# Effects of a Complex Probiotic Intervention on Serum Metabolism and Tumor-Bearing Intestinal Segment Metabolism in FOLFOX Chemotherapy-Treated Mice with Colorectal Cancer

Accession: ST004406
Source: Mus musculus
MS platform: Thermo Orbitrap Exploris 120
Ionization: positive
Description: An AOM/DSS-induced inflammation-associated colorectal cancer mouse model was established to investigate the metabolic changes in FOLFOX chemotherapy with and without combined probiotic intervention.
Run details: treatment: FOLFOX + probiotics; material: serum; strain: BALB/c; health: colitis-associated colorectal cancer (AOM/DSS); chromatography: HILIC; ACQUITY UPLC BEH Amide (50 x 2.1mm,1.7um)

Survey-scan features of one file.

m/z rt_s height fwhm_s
188.128 210 9.1e4 14
290.269 210 7.2e4 16
78.956 210 4.7e4 12
312.108 210 4.1e4 5
255.097 211 1.3e6 8
330.191 211 1.2e6 3
123.055 211 7.1e5 8
288.075 211 5.0e5 3
344.207 211 4.3e5 4
310.057 211 2.7e5 2
143.082 211 1.0e5 13
71.060 211 7.9e4 7
203.053 211 4.9e4 8
126.022 211 4.6e4 4
197.090 212 1.3e5 13
199.119 212 1.1e5 5
141.066 212 6.7e4 14
186.149 212 5.2e4 6
124.087 212 5.1e4 14
140.093 212 4.1e4 13
129.066 213 1.9e6 4
332.207 213 4.8e5 2
111.055 213 4.0e5 15
175.108 213 3.3e5 9
70.065 213 2.0e5 19
340.175 213 1.7e5 3
261.144 213 8.8e4 7
158.165 213 8.4e4 17
168.077 213 8.4e4 15
87.055 213 8.3e4 15
253.082 213 6.3e4 4
128.082 213 5.3e4 14
110.060 213 5.2e4 14
168.113 213 4.9e4 9
193.134 213 4.3e4 14
83.060 214 8.5e5 17
367.144 214 7.6e5 4
278.076 214 2.0e5 12
362.218 214 1.7e5 2
158.013 214 1.5e5 101
246.080 214 1.4e5 3
98.071 214 1.2e5 15
85.076 214 1.1e5 17
228.069 214 1.0e5 3
160.097 214 8.4e4 15
84.081 214 7.9e4 17
173.071 214 4.9e4 15
132.085 214 4.5e4 5
246.133 214 4.5e4 14
145.109 214 4.5e4 13
256.094 214 7.0e5 7
190.082 214 1.2e5 13
127.098 214 1.1e5 15
155.045 214 1.1e5 19
143.118 214 9.6e4 6
153.088 214 7.5e4 13
190.144 215 2.5e5 5
165.051 215 2.0e5 104
406.132 215 1.9e5 3
250.178 215 1.9e5 15
181.028 215 1.8e5 16
429.210 215 1.3e5 14
197.103 215 1.0e5 4
266.173 215 9.9e4 15
114.055 215 9.8e4 14
132.066 215 9.6e4 15
108.056 215 8.7e4 15
158.154 215 7.0e4 15
96.044 215 4.6e4 14
117.066 216 6.2e5 7
121.079 216 1.9e5 7
194.102 216 9.6e4 3
114.077 216 8.6e4 14
252.157 216 5.5e4 14
184.108 216 5.1e4 12
233.915 216 4.6e4 14
188.082 216 4.2e4 13
263.077 217 3.0e6 3
122.076 217 5.6e5 6
279.051 217 5.4e5 3
204.003 217 2.8e5 3
276.126 217 2.7e5 2
224.068 217 2.4e5 3
160.108 217 2.3e5 3
214.112 217 1.5e5 10
88.022 217 1.5e5 6
197.140 217 1.2e5 15
170.025 217 9.8e4 3
120.011 217 9.7e4 3
316.188 217 8.0e4 12
158.118 217 4.9e4 6
113.071 217 4.5e4 13
112.087 217 2.4e6 8
104.071 217 9.8e5 5
95.060 217 2.9e5 8
87.044 217 2.6e5 3
86.060 217 2.3e5 4
358.186 217 1.1e5 4
89.071 217 7.1e4 14
310.235 217 4.4e4 12
